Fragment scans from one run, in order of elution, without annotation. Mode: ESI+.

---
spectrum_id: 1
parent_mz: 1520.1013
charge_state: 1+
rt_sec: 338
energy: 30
mz: [79.0543, 81.0700, 95.0854, 119.0857, 184.0733, 304.2217, 341.3040, 363.2887, 390.2763, 627.5347]
intensity: [6, 17, 17, 11, 68, 17, 27, 50, 21, 100]

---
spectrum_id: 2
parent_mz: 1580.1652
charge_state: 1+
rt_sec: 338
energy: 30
mz: [86.0965, 184.0735, 304.1961, 538.2399, 647.1904, 714.2957, 786.5961, 812.5171, 812.6431, 812.8851]
intensity: [8, 100, 10, 2, 2, 3, 3, 22, 7, 2]

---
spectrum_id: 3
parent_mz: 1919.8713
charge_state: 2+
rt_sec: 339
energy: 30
mz: [120.9660, 164.0080, 184.0735, 603.5343, 627.5364, 628.5353, 649.5209, 766.5403, 790.5350, 791.5342]
intensity: [36, 39, 100, 50, 93, 36, 50, 49, 94, 53]

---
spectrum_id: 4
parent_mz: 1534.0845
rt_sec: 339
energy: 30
mz: [120.9660, 164.0083, 184.0732, 603.5344, 625.5159, 649.5172, 723.4988, 747.4963, 766.5420, 790.5344]
intensity: [46, 63, 51, 69, 24, 59, 15, 15, 84, 100]

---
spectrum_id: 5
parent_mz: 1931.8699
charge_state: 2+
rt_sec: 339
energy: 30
mz: [120.9659, 164.0085, 184.0733, 603.5325, 627.5338, 649.5159, 766.5376, 790.5327, 791.5335, 812.5214]
intensity: [24, 41, 100, 24, 45, 32, 36, 72, 39, 34]

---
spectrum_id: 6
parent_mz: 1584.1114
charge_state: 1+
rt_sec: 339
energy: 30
mz: [86.0966, 120.9659, 164.0086, 184.0735, 304.1911, 304.2305, 627.5332, 712.4651, 790.5302, 816.5455]
intensity: [19, 15, 16, 100, 20, 19, 69, 18, 45, 35]

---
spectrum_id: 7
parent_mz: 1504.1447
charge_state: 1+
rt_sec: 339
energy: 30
mz: [86.0964, 125.0000, 184.0734, 304.2174, 744.5875, 760.5830, 786.5902, 1189.4122, 1504.1438]
intensity: [12, 5, 100, 5, 6, 13, 1, 1, 4]

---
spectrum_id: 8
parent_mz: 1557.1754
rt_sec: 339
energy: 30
mz: [86.0965, 124.9999, 184.0734, 185.0767, 304.2201, 788.5096, 789.5168, 812.5084, 813.5146, 1557.1790]
intensity: [11, 6, 100, 6, 4, 4, 3, 5, 5, 5]

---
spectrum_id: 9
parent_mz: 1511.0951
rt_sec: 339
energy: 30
mz: [86.0965, 120.9661, 146.9814, 164.0084, 184.0733, 304.2030, 625.5124, 707.4899, 766.5482, 767.5529]
intensity: [22, 44, 40, 54, 26, 38, 26, 27, 100, 86]

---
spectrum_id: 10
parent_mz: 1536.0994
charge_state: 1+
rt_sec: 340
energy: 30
mz: [81.0699, 93.0699, 95.0852, 120.9656, 164.0081, 184.0732, 341.3047, 627.5340, 768.5555, 791.5411]
intensity: [6, 6, 9, 6, 9, 14, 31, 100, 9, 6]

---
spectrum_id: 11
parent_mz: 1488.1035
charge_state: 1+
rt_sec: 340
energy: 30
mz: [81.0700, 83.0854, 86.0964, 95.0855, 97.1011, 124.9997, 184.0733, 603.5341, 720.5939, 744.5886]
intensity: [2, 2, 9, 2, 1, 4, 100, 25, 2, 17]

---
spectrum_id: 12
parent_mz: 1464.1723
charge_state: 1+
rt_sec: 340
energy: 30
mz: [86.0965, 104.1067, 124.9999, 184.0733, 198.0891, 304.2193, 720.5911, 744.5901, 1464.1782]
intensity: [10, 1, 5, 100, 1, 2, 10, 4, 3]

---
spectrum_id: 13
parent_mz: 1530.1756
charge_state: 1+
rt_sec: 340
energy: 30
mz: [86.0965, 96.9219, 104.1068, 124.9996, 184.0733, 271.6846, 304.2221, 744.5934, 786.5976, 812.6241]
intensity: [11, 1, 1, 5, 100, 1, 3, 8, 13, 1]

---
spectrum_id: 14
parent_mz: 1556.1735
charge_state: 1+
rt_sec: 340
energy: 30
mz: [86.0965, 104.1069, 124.9998, 184.0734, 198.0891, 304.2244, 744.5912, 766.5626, 788.5129, 812.6329]
intensity: [10, 2, 5, 100, 1, 2, 9, 2, 3, 11]

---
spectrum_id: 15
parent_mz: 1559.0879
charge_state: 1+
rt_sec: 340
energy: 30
mz: [86.0967, 164.0087, 184.0732, 185.0767, 186.0783, 304.1997, 712.2930, 790.5293, 791.5383, 814.6235]
intensity: [14, 4, 100, 13, 4, 15, 4, 4, 6, 4]

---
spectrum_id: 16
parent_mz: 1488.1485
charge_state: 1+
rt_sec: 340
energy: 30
mz: [86.0965, 95.0854, 104.1068, 124.9998, 184.0733, 304.2099, 603.5341, 720.5959, 744.5891, 1488.1565]
intensity: [10, 1, 1, 5, 100, 1, 16, 2, 20, 5]

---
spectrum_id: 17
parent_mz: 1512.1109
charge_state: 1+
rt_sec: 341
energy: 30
mz: [86.0964, 146.9819, 164.0086, 184.0733, 304.2267, 341.3054, 603.5333, 627.5341, 744.5875, 767.5502]
intensity: [10, 7, 7, 100, 7, 8, 30, 31, 15, 8]

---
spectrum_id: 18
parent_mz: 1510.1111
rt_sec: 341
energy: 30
mz: [86.0964, 120.9660, 146.9818, 164.0082, 184.0730, 304.2034, 625.5147, 707.5005, 742.5661, 766.5629]
intensity: [19, 17, 37, 23, 31, 23, 20, 35, 26, 100]

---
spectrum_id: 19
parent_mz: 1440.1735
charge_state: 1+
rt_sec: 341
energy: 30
mz: [86.0963, 124.9998, 184.0733, 304.2254, 393.1114, 712.4731, 720.5900, 1440.1676]
intensity: [12, 6, 100, 4, 1, 1, 19, 8]

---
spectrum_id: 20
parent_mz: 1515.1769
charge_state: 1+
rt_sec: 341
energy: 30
mz: [86.0964, 124.9996, 184.0734, 185.0774, 720.5925, 721.5903, 745.5930, 770.6049, 771.6113, 1515.1912]
intensity: [10, 5, 100, 8, 5, 3, 2, 3, 4, 5]

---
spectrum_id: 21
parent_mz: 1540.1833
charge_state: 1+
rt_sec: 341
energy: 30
mz: [86.0965, 124.9998, 146.9817, 184.0733, 185.0772, 744.5840, 788.5083, 795.6052, 796.6169, 1540.1809]
intensity: [11, 5, 3, 100, 5, 4, 3, 3, 8, 5]

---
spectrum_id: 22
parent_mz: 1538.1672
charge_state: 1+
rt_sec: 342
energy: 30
mz: [86.0965, 124.9999, 184.0732, 304.2233, 603.5371, 653.5451, 744.5869, 794.6071, 812.6088, 1538.1647]
intensity: [10, 5, 100, 3, 3, 1, 10, 12, 1, 4]

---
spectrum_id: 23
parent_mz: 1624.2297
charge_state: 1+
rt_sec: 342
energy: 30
mz: [71.0730, 86.0964, 124.9999, 184.0733, 185.0767, 304.1997, 812.6163, 813.6190]
intensity: [1, 10, 7, 100, 7, 2, 10, 11]

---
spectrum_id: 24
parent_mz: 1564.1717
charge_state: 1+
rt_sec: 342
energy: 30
mz: [86.0964, 124.9999, 146.9817, 184.0733, 304.2291, 770.5964, 794.6041, 812.6202]
intensity: [9, 5, 1, 100, 2, 1, 1, 14]

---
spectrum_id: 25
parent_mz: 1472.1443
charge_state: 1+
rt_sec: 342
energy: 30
mz: [86.0964, 125.0000, 184.0733, 304.1972, 603.5350, 604.5383, 713.3908, 720.5897, 770.2958]
intensity: [7, 2, 100, 5, 1, 2, 2, 20, 1]

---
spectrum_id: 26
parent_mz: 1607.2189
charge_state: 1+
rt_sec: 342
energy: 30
mz: [86.0964, 124.9999, 184.0733, 185.0771, 304.1855, 304.2219, 794.5914, 795.6085, 812.6112, 813.6158]
intensity: [14, 7, 100, 6, 2, 3, 5, 6, 5, 6]

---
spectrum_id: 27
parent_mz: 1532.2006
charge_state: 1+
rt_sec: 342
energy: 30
mz: [86.0964, 104.1067, 125.0000, 184.0733, 198.0891, 304.2058, 720.5909, 812.6149, 1532.2025]
intensity: [9, 1, 4, 100, 2, 2, 11, 8, 6]

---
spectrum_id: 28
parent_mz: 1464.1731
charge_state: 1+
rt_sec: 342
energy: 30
mz: [86.0965, 104.1067, 124.9999, 184.0734, 304.1985, 720.5912, 744.5913, 1464.1855]
intensity: [9, 3, 4, 100, 2, 11, 4, 3]

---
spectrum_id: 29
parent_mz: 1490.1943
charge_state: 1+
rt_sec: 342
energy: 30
mz: [86.0964, 124.9997, 184.0733, 603.5358, 604.5371, 720.5892, 744.5868, 746.6018, 770.6032, 1490.1825]
intensity: [9, 5, 100, 2, 3, 3, 3, 9, 2, 4]

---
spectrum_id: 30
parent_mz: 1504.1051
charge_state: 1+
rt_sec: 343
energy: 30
mz: [79.0541, 81.0698, 93.0696, 95.0854, 107.0853, 184.0732, 304.2148, 364.2603, 389.3046, 611.5413]
intensity: [9, 11, 9, 11, 8, 56, 9, 36, 100, 15]

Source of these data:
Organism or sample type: Homo sapiens
Instrument: Thermo Q Exactive HF hybrid Orbitrap
Mass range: highmz
Material: iPSC-derived cardiomyocytes
Method: reversed phase C18, positive mode
Genotype: HADHA mutant
Treatment: fatty acid supplementation
Time: 6 days
Project: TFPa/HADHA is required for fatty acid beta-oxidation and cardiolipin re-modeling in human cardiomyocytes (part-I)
